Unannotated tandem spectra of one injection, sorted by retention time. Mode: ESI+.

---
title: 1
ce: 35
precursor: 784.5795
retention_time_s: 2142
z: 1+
m_z: [387.203, 489.826, 502.514, 503.555, 504.423, 518.556, 521.437, 522.265, 575.411, 589.543, 599.566, 618.588, 643.025, 686.527]
rel_int: [1997, 1683, 4436, 5727, 9999, 1980, 1611, 3144, 1413, 2074, 1180, 1351, 2406, 1892]

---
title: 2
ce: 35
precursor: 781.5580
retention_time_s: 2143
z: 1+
m_z: [473.253, 501.314, 503.320, 520.526, 521.596, 595.584, 627.425, 633.405, 652.438, 655.702, 696.321, 707.853, 722.108, 762.860]
rel_int: [4550, 5004, 7309, 4123, 3933, 9272, 3559, 6025, 5244, 3845, 6874, 4489, 9999, 8544]

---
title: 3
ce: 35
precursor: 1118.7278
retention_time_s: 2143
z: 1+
m_z: [557.770, 775.769, 786.981, 835.804, 908.723, 990.447, 1068.485, 1079.275, 1087.287, 1100.497]
rel_int: [3523, 1701, 1575, 3557, 1700, 2541, 752, 3999, 9999, 4492]

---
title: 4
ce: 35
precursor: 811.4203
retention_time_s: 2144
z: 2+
m_z: [665.884, 666.504, 680.392, 723.273, 736.474, 737.156, 788.504, 793.648, 1065.596, 1066.435, 1164.593, 1165.499, 1166.531, 1222.511]
rel_int: [503, 1027, 5039, 1204, 1725, 9999, 1697, 1023, 416, 546, 682, 1597, 558, 693]

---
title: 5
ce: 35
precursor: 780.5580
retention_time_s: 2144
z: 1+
m_z: [335.250, 500.405, 502.401, 518.465, 520.356, 551.131, 596.441, 597.519, 608.530, 650.079, 695.566, 697.491, 721.378, 763.734]
rel_int: [1426, 9950, 8236, 6982, 9193, 1334, 1324, 2430, 3269, 1278, 2372, 8603, 9999, 1184]

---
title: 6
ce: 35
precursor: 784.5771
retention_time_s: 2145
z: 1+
m_z: [408.117, 457.088, 502.450, 503.313, 504.325, 521.504, 522.408, 599.375, 601.464, 643.426, 686.396, 726.465, 738.345, 766.393]
rel_int: [2204, 2018, 4428, 7660, 9999, 1949, 1929, 1835, 1990, 2951, 2124, 1642, 1670, 5795]

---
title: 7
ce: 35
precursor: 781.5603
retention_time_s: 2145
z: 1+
m_z: [341.115, 500.393, 503.434, 518.231, 528.204, 572.459, 620.303, 636.111, 644.334, 667.294, 698.563, 707.904, 722.162, 763.270]
rel_int: [1993, 4563, 4724, 5776, 1719, 2217, 2104, 2163, 2646, 4853, 9999, 2805, 3418, 9647]

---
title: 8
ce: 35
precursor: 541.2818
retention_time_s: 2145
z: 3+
m_z: [491.286, 497.869, 509.815, 525.640, 680.067, 736.492]
rel_int: [1601, 391, 989, 715, 571, 9999]

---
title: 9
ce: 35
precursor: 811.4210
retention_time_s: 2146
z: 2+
m_z: [666.375, 680.357, 681.400, 722.940, 728.038, 736.319, 736.988, 737.930, 788.483, 793.728, 1066.443, 1164.490, 1165.457, 1222.560]
rel_int: [1518, 5468, 542, 1444, 612, 1290, 9999, 560, 2280, 630, 651, 742, 1546, 687]

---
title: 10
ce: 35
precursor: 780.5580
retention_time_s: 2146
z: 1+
m_z: [378.716, 406.180, 471.184, 500.310, 501.184, 502.295, 518.263, 519.286, 520.423, 548.352, 572.527, 697.388, 721.214, 763.286]
rel_int: [1062, 1555, 1104, 8149, 3288, 9999, 2595, 1029, 4177, 3772, 1031, 1833, 5629, 1120]

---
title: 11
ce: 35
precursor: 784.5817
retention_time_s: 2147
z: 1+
m_z: [319.283, 352.828, 502.313, 503.922, 520.233, 521.542, 522.215, 553.716, 555.901, 599.467, 601.273, 643.052, 643.673, 744.404]
rel_int: [4755, 5009, 8788, 6435, 3796, 3803, 9999, 9071, 6230, 6703, 4489, 6020, 4526, 5234]

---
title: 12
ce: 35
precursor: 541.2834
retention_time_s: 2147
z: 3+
m_z: [491.350, 497.836, 509.717, 525.701, 680.090, 736.494]
rel_int: [1317, 414, 779, 609, 549, 9999]

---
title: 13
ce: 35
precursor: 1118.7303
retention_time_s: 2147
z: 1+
m_z: [512.919, 610.503, 665.339, 738.460, 805.097, 927.541, 1032.470, 1100.495]
rel_int: [3410, 7070, 2053, 3393, 6655, 1577, 3952, 9999]

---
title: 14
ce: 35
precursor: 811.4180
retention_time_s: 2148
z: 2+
m_z: [666.521, 680.300, 681.061, 723.091, 736.423, 737.035, 737.921, 788.530, 793.656, 1066.428, 1164.452, 1165.524, 1166.536, 1222.512]
rel_int: [1150, 4743, 1217, 1349, 2671, 9999, 678, 1673, 784, 880, 582, 1872, 586, 682]

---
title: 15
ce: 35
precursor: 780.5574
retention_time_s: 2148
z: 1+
m_z: [402.769, 500.463, 502.378, 518.367, 520.563, 618.019, 625.213, 638.714, 646.390, 697.366, 708.493, 721.403, 744.164, 763.208]
rel_int: [3698, 7406, 9999, 4799, 2347, 1532, 1775, 2058, 2021, 3383, 4382, 6777, 3786, 3208]

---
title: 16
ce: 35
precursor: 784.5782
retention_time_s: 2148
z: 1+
m_z: [396.885, 428.337, 503.504, 520.475, 521.280, 522.464, 554.020, 592.076, 599.330, 601.483, 615.160, 643.463, 659.445, 712.009]
rel_int: [823, 1538, 9999, 937, 2676, 834, 1456, 1161, 2386, 3518, 776, 9262, 3110, 792]

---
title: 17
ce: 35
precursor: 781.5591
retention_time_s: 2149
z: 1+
m_z: [387.167, 453.156, 493.422, 500.250, 501.360, 503.455, 521.489, 553.536, 584.268, 598.714, 698.510, 721.412, 722.533, 763.117]
rel_int: [2983, 2768, 2988, 3271, 3383, 7358, 2871, 5034, 5097, 3183, 5517, 8520, 3640, 9999]

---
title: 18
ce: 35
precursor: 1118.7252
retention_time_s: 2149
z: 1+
m_z: [450.379, 496.311, 559.213, 648.380, 834.923, 867.255, 956.613, 971.417, 1030.657, 1082.613, 1100.550]
rel_int: [4428, 1499, 6005, 9999, 4255, 8100, 4541, 4040, 8774, 2971, 2966]

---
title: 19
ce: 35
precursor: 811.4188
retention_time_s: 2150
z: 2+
m_z: [666.175, 666.926, 680.247, 680.935, 722.974, 736.794, 737.468, 788.490, 794.135, 1066.395, 1164.620, 1165.569, 1221.792, 1222.576]
rel_int: [1339, 787, 4370, 1272, 1570, 9999, 4069, 2215, 893, 691, 1263, 1977, 521, 632]

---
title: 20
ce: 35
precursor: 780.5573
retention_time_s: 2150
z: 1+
m_z: [440.476, 465.469, 469.242, 500.362, 502.435, 520.522, 552.273, 598.219, 644.617, 697.368, 698.382, 725.001, 741.304, 763.037]
rel_int: [2109, 1988, 5825, 3010, 9999, 7157, 1562, 1500, 1880, 4868, 1620, 1466, 4807, 1795]

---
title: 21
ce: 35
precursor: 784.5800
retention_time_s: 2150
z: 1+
m_z: [444.137, 502.499, 503.519, 504.325, 511.032, 521.158, 553.299, 599.194, 643.456, 685.217, 736.226, 765.844, 766.629, 767.983]
rel_int: [2019, 5737, 2754, 6152, 3110, 4660, 3127, 1761, 9999, 3044, 6425, 9057, 2369, 5893]

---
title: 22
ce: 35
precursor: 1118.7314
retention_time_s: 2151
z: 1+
m_z: [485.097, 664.580, 759.185, 794.538, 977.536, 1100.496]
rel_int: [2148, 2883, 4255, 3510, 1255, 9999]

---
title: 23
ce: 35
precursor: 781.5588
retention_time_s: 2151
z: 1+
m_z: [497.307, 500.179, 501.156, 502.433, 503.419, 521.400, 583.373, 598.592, 641.370, 642.176, 693.333, 698.305, 722.238, 763.362]
rel_int: [3618, 3432, 7978, 2690, 5859, 2463, 3034, 7665, 6093, 2561, 2280, 2024, 4023, 9999]

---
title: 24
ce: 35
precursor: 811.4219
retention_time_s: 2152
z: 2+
m_z: [666.231, 680.406, 723.050, 728.537, 736.930, 737.928, 788.283, 788.908, 794.054, 1066.491, 1164.457, 1165.522, 1166.535, 1222.552]
rel_int: [1122, 4653, 1321, 446, 9999, 401, 1120, 584, 840, 615, 670, 1417, 386, 687]

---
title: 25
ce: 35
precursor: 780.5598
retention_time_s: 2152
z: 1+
m_z: [496.559, 500.542, 502.452, 518.069, 520.577, 597.460, 644.488, 662.159, 697.503, 698.614, 721.440, 734.623, 762.415, 763.549]
rel_int: [1693, 9999, 3427, 1005, 7660, 1382, 2656, 2998, 4543, 1470, 2632, 2026, 1385, 1060]

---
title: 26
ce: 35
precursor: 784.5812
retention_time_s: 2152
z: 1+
m_z: [441.116, 444.306, 502.483, 503.491, 504.394, 505.489, 520.796, 528.207, 548.143, 599.415, 638.285, 643.268, 749.295, 766.180]
rel_int: [2099, 1682, 1770, 9999, 5219, 2110, 3708, 2517, 1557, 2697, 1786, 5639, 1581, 2170]

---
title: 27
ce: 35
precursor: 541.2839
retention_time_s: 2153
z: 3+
m_z: [491.306, 497.783, 509.766, 525.604, 582.693, 626.215, 680.060, 736.266, 736.901]
rel_int: [2018, 397, 1636, 774, 448, 313, 754, 9999, 6108]

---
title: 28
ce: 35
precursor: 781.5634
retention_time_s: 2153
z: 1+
m_z: [307.024, 324.997, 451.129, 501.452, 521.039, 584.500, 585.824, 598.492, 609.667, 685.164, 698.619, 721.487, 723.511, 762.686]
rel_int: [4438, 4494, 3991, 5126, 3562, 3205, 5234, 6972, 3449, 8900, 8774, 3120, 9999, 9032]

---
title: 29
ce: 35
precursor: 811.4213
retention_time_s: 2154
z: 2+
m_z: [666.389, 679.836, 680.587, 722.869, 728.395, 736.893, 737.919, 788.535, 793.705, 1066.427, 1164.516, 1165.578, 1166.627, 1222.557]
rel_int: [1266, 1218, 4814, 1244, 611, 9999, 410, 2146, 854, 810, 576, 1380, 473, 626]

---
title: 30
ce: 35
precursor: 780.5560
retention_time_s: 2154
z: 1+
m_z: [500.307, 502.478, 518.229, 519.815, 520.476, 542.395, 561.537, 624.416, 626.873, 641.403, 664.546, 697.497, 721.441, 770.572]
rel_int: [9721, 9999, 4023, 4362, 3825, 1726, 4416, 4992, 1515, 1382, 1608, 5888, 4262, 2893]

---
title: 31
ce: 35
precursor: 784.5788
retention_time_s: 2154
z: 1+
m_z: [387.413, 391.465, 502.543, 503.412, 520.360, 521.568, 528.547, 585.177, 599.488, 602.022, 643.298, 645.791, 766.290, 767.480]
rel_int: [3935, 2259, 4465, 2253, 4741, 5488, 3093, 2037, 5444, 1948, 9999, 7524, 4443, 2180]

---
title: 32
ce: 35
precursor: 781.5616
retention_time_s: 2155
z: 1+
m_z: [469.452, 473.250, 502.569, 548.415, 598.276, 651.267, 653.329, 663.635, 681.543, 693.903, 698.530, 721.550, 722.383, 746.052]
rel_int: [2529, 3859, 8910, 9999, 9247, 5151, 2866, 4626, 2712, 3513, 7983, 5165, 4077, 4475]

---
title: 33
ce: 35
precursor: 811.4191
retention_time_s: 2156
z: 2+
m_z: [666.378, 680.402, 722.936, 736.824, 737.559, 788.545, 793.307, 794.048, 1065.337, 1066.405, 1164.511, 1165.573, 1166.563, 1222.521]
rel_int: [1113, 6728, 1979, 9999, 4106, 2658, 581, 840, 504, 817, 987, 2209, 641, 950]

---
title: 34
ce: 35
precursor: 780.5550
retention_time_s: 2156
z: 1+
m_z: [468.301, 476.971, 500.410, 502.479, 518.299, 520.304, 554.435, 617.372, 639.322, 668.638, 671.210, 694.149, 697.332, 721.464]
rel_int: [1767, 1598, 3515, 4409, 4328, 2374, 3242, 1821, 5634, 1572, 1960, 1831, 9999, 3300]

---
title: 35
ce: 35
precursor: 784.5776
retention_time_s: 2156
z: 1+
m_z: [445.339, 455.325, 502.371, 503.477, 504.452, 520.330, 522.455, 602.420, 633.821, 643.336, 669.866, 694.618, 696.479, 766.317]
rel_int: [1515, 1788, 1957, 7719, 3108, 1942, 2944, 4646, 1853, 9999, 1527, 2401, 2178, 4680]

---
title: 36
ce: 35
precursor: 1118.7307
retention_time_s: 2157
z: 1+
m_z: [324.313, 430.503, 468.091, 610.041, 647.234, 794.463, 937.560, 978.260, 1072.494, 1093.105]
rel_int: [2218, 3784, 3911, 6318, 5995, 1566, 6918, 9999, 2873, 6166]

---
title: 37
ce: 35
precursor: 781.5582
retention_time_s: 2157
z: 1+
m_z: [334.310, 337.266, 396.386, 432.990, 495.227, 500.324, 501.311, 520.359, 556.493, 682.381, 683.901, 698.431, 722.533, 740.514]
rel_int: [7416, 4555, 3930, 3701, 4348, 9857, 4423, 5205, 3540, 5541, 7616, 9999, 9379, 4372]

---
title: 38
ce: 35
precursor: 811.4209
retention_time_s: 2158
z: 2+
m_z: [666.372, 680.377, 723.155, 728.032, 736.783, 737.465, 788.557, 794.081, 802.173, 1066.464, 1164.595, 1165.545, 1166.513, 1222.471]
rel_int: [1758, 6166, 1639, 473, 9999, 3227, 2359, 1105, 841, 740, 1296, 1926, 619, 922]

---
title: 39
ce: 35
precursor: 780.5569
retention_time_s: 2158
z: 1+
m_z: [331.396, 500.330, 502.293, 518.134, 524.482, 553.173, 554.059, 562.286, 597.552, 697.317, 702.521, 721.055, 762.461, 763.543]
rel_int: [1208, 9106, 9379, 2046, 1147, 2014, 4585, 1369, 3657, 4321, 1964, 5688, 9999, 7284]

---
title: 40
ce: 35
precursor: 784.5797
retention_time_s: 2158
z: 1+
m_z: [387.226, 502.321, 503.354, 520.240, 521.459, 522.191, 553.376, 599.365, 601.145, 609.069, 629.100, 643.513, 725.953, 741.327]
rel_int: [1313, 3672, 9999, 2749, 3781, 5292, 3374, 2483, 5126, 1427, 1333, 5888, 2287, 1581]

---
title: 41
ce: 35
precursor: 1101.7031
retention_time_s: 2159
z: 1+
m_z: [391.278, 485.295, 486.286, 607.243, 608.256, 647.305, 648.398, 665.255, 666.188, 892.771, 971.506, 989.423, 1044.330, 1084.671]
rel_int: [714, 2127, 1514, 740, 791, 1404, 2829, 6860, 9999, 1332, 846, 862, 2739, 5585]

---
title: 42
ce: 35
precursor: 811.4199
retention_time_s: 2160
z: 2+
m_z: [666.361, 680.444, 723.009, 728.089, 736.931, 737.885, 788.317, 788.990, 793.714, 1066.488, 1164.605, 1165.506, 1166.438, 1222.513]
rel_int: [1166, 3889, 923, 374, 9999, 480, 1219, 449, 368, 536, 513, 1295, 575, 476]

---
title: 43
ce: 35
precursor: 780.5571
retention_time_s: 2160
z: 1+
m_z: [364.445, 407.314, 500.449, 502.407, 518.406, 520.299, 523.938, 557.248, 597.462, 618.588, 682.785, 697.276, 721.368, 762.332]
rel_int: [2268, 887, 3640, 4243, 9999, 3947, 1100, 793, 4040, 991, 951, 4379, 2178, 1525]

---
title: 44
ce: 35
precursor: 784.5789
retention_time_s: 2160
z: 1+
m_z: [502.470, 503.473, 504.335, 521.426, 522.403, 553.364, 555.833, 570.365, 643.511, 645.922, 660.673, 688.559, 702.220, 741.013]
rel_int: [3689, 5937, 3938, 1950, 2217, 2418, 2281, 2629, 9999, 2189, 1819, 3789, 1555, 1716]

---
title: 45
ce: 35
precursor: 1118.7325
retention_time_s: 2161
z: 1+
m_z: [502.368, 610.459, 650.439, 794.473, 838.414, 986.397, 1031.882, 1100.919]
rel_int: [7524, 4279, 2038, 9999, 1144, 2866, 2954, 5483]

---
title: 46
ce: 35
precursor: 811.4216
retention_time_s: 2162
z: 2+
m_z: [666.504, 679.922, 680.533, 722.965, 728.474, 736.955, 737.865, 788.529, 793.675, 1066.423, 1164.388, 1165.501, 1166.482, 1222.530]
rel_int: [1103, 1003, 3249, 1167, 392, 9999, 709, 1582, 748, 636, 605, 1300, 504, 472]

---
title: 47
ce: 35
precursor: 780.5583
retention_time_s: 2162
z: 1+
m_z: [283.826, 441.492, 492.050, 500.432, 502.518, 514.514, 518.201, 520.379, 637.466, 682.656, 697.423, 721.494, 722.383, 744.415]
rel_int: [995, 703, 902, 6767, 2922, 701, 1952, 2203, 768, 2258, 9999, 1783, 1362, 2267]

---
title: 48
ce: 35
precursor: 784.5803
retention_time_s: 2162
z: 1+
m_z: [365.394, 387.438, 473.255, 502.400, 503.339, 504.367, 521.375, 522.450, 599.415, 601.467, 620.395, 625.529, 643.516, 697.399]
rel_int: [7040, 5375, 2829, 2910, 8007, 3527, 2824, 2915, 3991, 7304, 2802, 3913, 9999, 3999]

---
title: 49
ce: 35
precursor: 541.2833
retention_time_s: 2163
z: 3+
m_z: [491.353, 497.905, 509.755, 525.830, 680.042, 736.529]
rel_int: [1161, 392, 945, 608, 414, 9999]

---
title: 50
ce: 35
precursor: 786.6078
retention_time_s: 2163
m_z: [375.898, 453.485, 498.209, 502.522, 520.240, 524.559, 548.539, 553.766, 608.069, 628.532, 688.448, 706.471, 756.320, 768.534]
rel_int: [1210, 1077, 1732, 1158, 1101, 3606, 1606, 9999, 2273, 1693, 1255, 1126, 1446, 4470]

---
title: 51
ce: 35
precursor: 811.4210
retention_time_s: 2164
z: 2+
m_z: [666.185, 680.224, 680.939, 722.675, 723.434, 728.172, 736.914, 788.296, 789.090, 793.499, 1066.474, 1164.472, 1165.493, 1222.625]
rel_int: [1225, 4365, 1172, 1228, 548, 748, 9999, 1337, 754, 896, 485, 658, 1843, 725]

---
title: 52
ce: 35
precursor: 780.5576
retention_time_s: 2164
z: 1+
m_z: [397.041, 492.127, 500.267, 502.441, 518.361, 520.499, 597.481, 605.203, 639.637, 683.343, 697.258, 721.483, 740.018, 762.424]
rel_int: [2500, 1387, 8910, 9999, 2507, 3149, 4013, 1393, 3125, 1795, 1797, 8290, 2939, 4907]

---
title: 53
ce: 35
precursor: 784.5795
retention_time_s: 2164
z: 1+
m_z: [502.430, 503.269, 504.269, 521.168, 522.141, 535.384, 548.720, 553.807, 573.385, 599.395, 601.184, 643.427, 703.787, 766.476]
rel_int: [9999, 3430, 6811, 5493, 4885, 3252, 4470, 2418, 2306, 3713, 1820, 5956, 1904, 2314]

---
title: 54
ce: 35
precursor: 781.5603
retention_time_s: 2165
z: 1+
m_z: [500.314, 502.506, 513.847, 520.368, 556.143, 557.590, 600.560, 624.650, 639.177, 651.275, 685.743, 695.127, 740.683, 745.177]
rel_int: [9999, 5483, 2405, 3032, 1490, 2263, 2732, 2654, 1647, 4138, 2207, 1669, 3591, 1642]

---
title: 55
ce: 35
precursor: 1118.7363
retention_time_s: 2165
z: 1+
m_z: [610.122, 632.562, 646.836, 726.222, 795.418, 806.710, 834.117, 907.971, 989.193, 1032.708, 1086.958, 1100.443]
rel_int: [2442, 2409, 9999, 6894, 1998, 2392, 6581, 4126, 2715, 933, 3725, 1514]

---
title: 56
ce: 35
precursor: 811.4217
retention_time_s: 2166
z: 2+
m_z: [666.254, 680.325, 681.068, 722.910, 728.121, 736.793, 737.454, 788.510, 793.656, 1066.510, 1164.516, 1165.540, 1166.577, 1222.515]
rel_int: [1814, 5229, 1427, 2198, 793, 9999, 4021, 2588, 1218, 1046, 727, 1942, 581, 817]

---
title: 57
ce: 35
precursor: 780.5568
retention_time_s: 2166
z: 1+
m_z: [396.054, 500.397, 502.467, 518.433, 520.258, 548.262, 551.345, 597.441, 615.029, 637.042, 655.241, 697.449, 721.541, 762.349]
rel_int: [1428, 3020, 2179, 3755, 1728, 2759, 2590, 5366, 1345, 2165, 2304, 5107, 9999, 1712]

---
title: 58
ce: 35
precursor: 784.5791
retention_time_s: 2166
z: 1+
m_z: [335.046, 350.245, 477.251, 503.551, 504.540, 520.946, 522.278, 573.412, 601.757, 622.730, 643.478, 725.069, 738.776, 766.360]
rel_int: [1217, 1234, 1842, 6376, 1499, 6132, 3940, 2656, 1662, 1495, 9999, 1568, 2961, 2517]

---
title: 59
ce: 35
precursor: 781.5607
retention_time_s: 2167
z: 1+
m_z: [309.066, 471.475, 501.341, 502.259, 513.880, 518.290, 535.294, 557.306, 635.251, 721.404, 722.559, 754.474, 763.266, 771.961]
rel_int: [8085, 6586, 9999, 4731, 4978, 4299, 4467, 3364, 3747, 3535, 4311, 6049, 3415, 6601]

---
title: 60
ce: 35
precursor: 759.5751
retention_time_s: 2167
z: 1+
m_z: [229.227, 255.271, 281.104, 314.745, 393.693, 455.317, 471.724, 496.817, 502.303, 533.573, 547.462, 574.406, 579.605, 682.619]
rel_int: [3115, 2634, 3613, 2578, 2580, 3523, 5917, 3642, 9379, 6391, 3789, 3318, 4721, 9999]

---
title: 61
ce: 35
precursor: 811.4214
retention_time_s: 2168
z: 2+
m_z: [666.263, 680.258, 681.099, 722.820, 728.218, 736.813, 737.504, 788.490, 793.706, 1066.463, 1164.566, 1165.557, 1166.572, 1222.484]
rel_int: [1535, 4904, 1749, 2015, 859, 9999, 3991, 2420, 1135, 1025, 930, 2066, 697, 977]

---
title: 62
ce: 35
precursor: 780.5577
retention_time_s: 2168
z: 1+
m_z: [492.505, 500.389, 502.269, 518.164, 520.052, 521.388, 583.560, 597.633, 694.518, 697.322, 721.277, 756.116, 762.492, 763.460]
rel_int: [2485, 9999, 6459, 5981, 3193, 1875, 1644, 2246, 1454, 7226, 8046, 1798, 3076, 1462]

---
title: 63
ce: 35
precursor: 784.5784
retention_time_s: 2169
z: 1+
m_z: [387.249, 448.229, 502.508, 503.257, 504.330, 520.683, 521.406, 522.363, 548.068, 601.466, 643.431, 686.791, 758.363, 766.701]
rel_int: [3459, 1622, 4768, 2939, 4218, 2247, 1544, 9999, 3813, 2052, 6923, 1723, 1860, 3025]

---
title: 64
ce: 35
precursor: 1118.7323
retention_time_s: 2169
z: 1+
m_z: [578.599, 609.239, 610.232, 667.489, 681.224, 764.236, 956.366, 1008.434, 1086.134, 1100.450]
rel_int: [2861, 9999, 7587, 4309, 5170, 2076, 7074, 3374, 2856, 1242]

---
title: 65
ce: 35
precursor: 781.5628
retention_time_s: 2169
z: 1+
m_z: [317.010, 379.386, 405.939, 500.411, 501.314, 503.027, 520.911, 681.269, 684.028, 698.253, 706.793, 710.545, 722.247, 763.543]
rel_int: [2237, 1670, 1550, 1985, 3117, 1499, 1610, 1383, 1485, 1543, 1947, 1993, 5292, 9999]

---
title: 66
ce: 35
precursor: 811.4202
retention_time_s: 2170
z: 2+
m_z: [666.210, 680.216, 681.003, 722.859, 727.955, 736.778, 737.482, 788.532, 793.657, 1066.457, 1164.456, 1165.537, 1166.488, 1222.561]
rel_int: [1516, 5356, 1622, 1501, 749, 9999, 3684, 2158, 815, 764, 788, 2136, 734, 722]

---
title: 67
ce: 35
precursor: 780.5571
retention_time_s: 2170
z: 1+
m_z: [396.018, 500.240, 502.457, 518.284, 527.279, 582.384, 597.289, 639.174, 642.434, 684.298, 697.131, 720.555, 721.490, 762.489]
rel_int: [1703, 9999, 9306, 3232, 3864, 2245, 1717, 2712, 4033, 3205, 4899, 5302, 2917, 5561]

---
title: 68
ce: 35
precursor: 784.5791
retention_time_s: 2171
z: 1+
m_z: [319.121, 387.304, 458.162, 502.342, 503.271, 504.411, 520.357, 521.279, 522.588, 591.377, 599.683, 643.524, 752.422, 767.895]
rel_int: [1954, 1618, 2486, 2741, 5810, 5829, 4858, 3615, 1454, 1463, 2130, 9999, 2680, 1665]

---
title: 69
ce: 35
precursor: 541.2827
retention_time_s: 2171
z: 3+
m_z: [491.367, 497.785, 509.815, 525.373, 679.814, 680.474, 736.309, 736.914]
rel_int: [2289, 568, 1232, 555, 543, 413, 9999, 6659]

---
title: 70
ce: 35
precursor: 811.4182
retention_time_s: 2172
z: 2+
m_z: [666.255, 680.233, 680.956, 722.807, 723.537, 728.076, 736.910, 788.296, 788.918, 793.707, 1066.470, 1164.502, 1165.483, 1222.589]
rel_int: [1229, 3681, 1047, 1007, 527, 531, 9999, 1384, 436, 896, 621, 532, 1352, 645]

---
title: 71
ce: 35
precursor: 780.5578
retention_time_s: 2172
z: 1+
m_z: [307.952, 486.945, 500.250, 502.319, 520.414, 561.021, 597.464, 618.209, 639.737, 644.065, 697.580, 721.301, 728.001, 745.673]
rel_int: [1346, 1716, 7631, 9999, 4641, 1745, 3977, 1618, 2181, 1955, 9618, 3652, 1570, 1485]

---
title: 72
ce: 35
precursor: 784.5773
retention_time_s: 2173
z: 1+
m_z: [319.333, 461.012, 463.201, 502.443, 503.343, 504.468, 519.989, 521.454, 599.481, 622.334, 643.350, 693.016, 703.657, 756.483]
rel_int: [3530, 3337, 2951, 8012, 9999, 9672, 2722, 7006, 4477, 3130, 9320, 4250, 2431, 3352]

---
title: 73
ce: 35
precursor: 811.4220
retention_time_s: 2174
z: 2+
m_z: [666.487, 679.833, 680.521, 722.834, 728.109, 736.765, 737.498, 788.337, 789.081, 793.700, 1066.527, 1164.465, 1165.474, 1222.564]
rel_int: [1709, 1015, 5834, 1267, 778, 9999, 3342, 2356, 1305, 1064, 859, 820, 2247, 836]

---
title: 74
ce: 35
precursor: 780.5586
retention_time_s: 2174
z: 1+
m_z: [425.254, 500.304, 502.499, 517.194, 518.297, 520.369, 575.811, 597.715, 609.407, 680.255, 697.410, 721.330, 733.651, 762.709]
rel_int: [3144, 8808, 9574, 6074, 7958, 9999, 3005, 4296, 8485, 4111, 5380, 6943, 2881, 5663]

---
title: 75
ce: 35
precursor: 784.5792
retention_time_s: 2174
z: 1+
m_z: [324.383, 493.247, 502.388, 503.462, 504.311, 520.739, 521.634, 522.399, 580.156, 599.073, 601.516, 643.442, 686.991, 766.196]
rel_int: [3947, 3242, 5732, 8417, 4926, 6625, 3886, 8031, 4570, 4384, 8280, 9999, 4382, 3459]

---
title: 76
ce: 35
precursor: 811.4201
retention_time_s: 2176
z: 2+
m_z: [666.353, 680.376, 681.338, 722.793, 736.782, 737.462, 788.510, 794.023, 1065.640, 1066.495, 1164.462, 1165.483, 1166.474, 1222.548]
rel_int: [1418, 5610, 445, 1311, 9999, 2805, 2242, 1001, 469, 620, 981, 1954, 672, 781]

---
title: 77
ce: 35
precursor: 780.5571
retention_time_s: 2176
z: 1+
m_z: [471.386, 500.328, 502.348, 535.319, 536.301, 551.337, 576.019, 618.236, 619.111, 644.272, 647.660, 670.412, 697.265, 721.359]
rel_int: [1578, 2810, 6576, 1027, 1842, 2798, 1439, 2012, 2026, 2236, 1517, 1950, 9999, 6357]

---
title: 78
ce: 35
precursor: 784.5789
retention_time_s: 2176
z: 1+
m_z: [387.393, 502.823, 503.659, 504.369, 522.297, 573.490, 592.475, 599.491, 601.524, 622.391, 643.587, 686.437, 704.013, 758.704]
rel_int: [1246, 1577, 9999, 7846, 3759, 1411, 1124, 2583, 2614, 1550, 4992, 1293, 1232, 2196]

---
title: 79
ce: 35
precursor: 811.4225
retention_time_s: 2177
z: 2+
m_z: [666.227, 680.329, 722.963, 736.927, 737.951, 788.552, 793.342, 794.119, 1065.413, 1066.434, 1164.536, 1165.563, 1166.528, 1222.534]
rel_int: [1022, 5175, 890, 9999, 417, 1720, 401, 510, 501, 532, 516, 1603, 461, 633]

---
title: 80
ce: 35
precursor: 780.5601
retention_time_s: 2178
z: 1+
m_z: [492.392, 500.383, 502.279, 518.425, 520.334, 578.818, 582.526, 663.749, 697.451, 721.398, 722.578, 746.313, 762.238, 763.291]
rel_int: [2429, 1943, 2207, 4089, 7040, 2228, 3464, 2340, 2541, 9999, 1780, 2241, 1950, 2551]

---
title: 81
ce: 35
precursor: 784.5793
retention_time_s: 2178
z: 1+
m_z: [503.117, 504.311, 520.356, 521.500, 522.440, 548.228, 553.156, 599.467, 622.470, 643.450, 649.393, 702.127, 744.526, 752.466]
rel_int: [4118, 9999, 1130, 2915, 2084, 1435, 1255, 1664, 1671, 6908, 1163, 1664, 1903, 1456]

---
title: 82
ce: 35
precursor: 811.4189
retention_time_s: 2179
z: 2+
m_z: [666.532, 679.979, 680.612, 722.448, 723.093, 736.752, 737.454, 788.522, 793.669, 1065.496, 1066.574, 1164.631, 1165.554, 1222.535]
rel_int: [1094, 1990, 3603, 544, 1316, 9999, 2705, 2103, 1233, 596, 818, 1027, 1587, 786]

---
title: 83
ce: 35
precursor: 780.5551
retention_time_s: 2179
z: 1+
m_z: [352.310, 379.304, 469.128, 478.569, 500.327, 502.596, 518.332, 520.318, 597.448, 619.304, 697.586, 721.292, 762.635, 763.447]
rel_int: [4377, 3913, 1958, 2695, 9799, 3610, 2505, 6991, 5644, 2269, 2423, 9999, 5009, 2863]

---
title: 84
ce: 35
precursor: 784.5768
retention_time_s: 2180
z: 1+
m_z: [387.169, 502.543, 503.365, 504.489, 519.974, 521.309, 522.268, 553.438, 599.110, 601.618, 643.500, 701.795, 751.939, 766.428]
rel_int: [2976, 8236, 9691, 5976, 3127, 7148, 6318, 4704, 4133, 3078, 9999, 3603, 7240, 2998]

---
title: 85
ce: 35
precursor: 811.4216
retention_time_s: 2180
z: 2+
m_z: [666.150, 680.205, 680.967, 722.801, 728.127, 736.907, 788.326, 789.089, 793.579, 1066.416, 1164.503, 1165.533, 1166.514, 1222.581]
rel_int: [1316, 3952, 1931, 1017, 634, 9999, 1550, 810, 782, 642, 659, 1704, 447, 723]

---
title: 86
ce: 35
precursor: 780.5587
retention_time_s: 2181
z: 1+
m_z: [377.843, 467.447, 500.273, 501.780, 502.396, 518.445, 520.120, 559.290, 575.883, 644.632, 697.333, 720.774, 721.407, 762.392]
rel_int: [1699, 1363, 7226, 2949, 5522, 6562, 1504, 2054, 2331, 1240, 5195, 1223, 2109, 9999]

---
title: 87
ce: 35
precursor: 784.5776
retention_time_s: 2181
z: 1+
m_z: [311.159, 411.659, 502.553, 503.480, 504.328, 521.235, 522.424, 599.329, 643.369, 670.930, 726.311, 740.434, 741.277, 766.701]
rel_int: [1376, 2946, 7821, 9999, 4858, 4311, 2734, 4455, 5502, 2060, 2729, 3327, 4060, 1775]

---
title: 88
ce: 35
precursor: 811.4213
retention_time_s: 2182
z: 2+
m_z: [666.230, 680.268, 681.002, 722.778, 736.330, 736.974, 788.325, 789.053, 793.756, 1066.440, 1164.516, 1165.529, 1166.474, 1222.607]
rel_int: [1268, 3859, 1218, 846, 1138, 9999, 1468, 550, 632, 657, 597, 1764, 512, 625]

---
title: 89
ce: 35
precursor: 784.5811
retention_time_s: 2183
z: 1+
m_z: [502.672, 503.609, 504.474, 520.742, 559.583, 574.333, 599.559, 606.195, 643.384, 685.882, 725.190, 730.211, 766.551, 769.373]
rel_int: [1697, 5654, 6157, 3596, 1770, 1197, 2600, 2378, 9999, 1215, 1788, 1433, 2885, 1714]

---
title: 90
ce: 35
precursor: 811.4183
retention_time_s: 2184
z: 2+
m_z: [666.380, 679.874, 680.538, 722.818, 728.105, 736.942, 737.869, 788.471, 793.772, 1066.469, 1164.605, 1165.550, 1166.531, 1222.556]
rel_int: [1437, 1136, 4423, 1020, 552, 9999, 526, 2134, 626, 632, 921, 1299, 614, 667]

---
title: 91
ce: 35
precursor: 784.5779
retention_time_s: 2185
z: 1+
m_z: [503.045, 504.448, 520.488, 521.193, 522.375, 554.100, 581.678, 601.465, 643.442, 702.134, 712.881, 730.401, 752.456, 766.598]
rel_int: [9477, 2132, 2639, 4296, 9462, 5239, 1860, 3293, 9999, 2893, 3769, 2873, 3620, 1653]

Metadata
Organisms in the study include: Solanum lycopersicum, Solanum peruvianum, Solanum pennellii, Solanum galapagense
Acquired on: LTQ-FT (Thermo Fisher Scientific)
Sample: cultivar: LA1777; tissue: fruit; organism: Solanum habrochaites
Data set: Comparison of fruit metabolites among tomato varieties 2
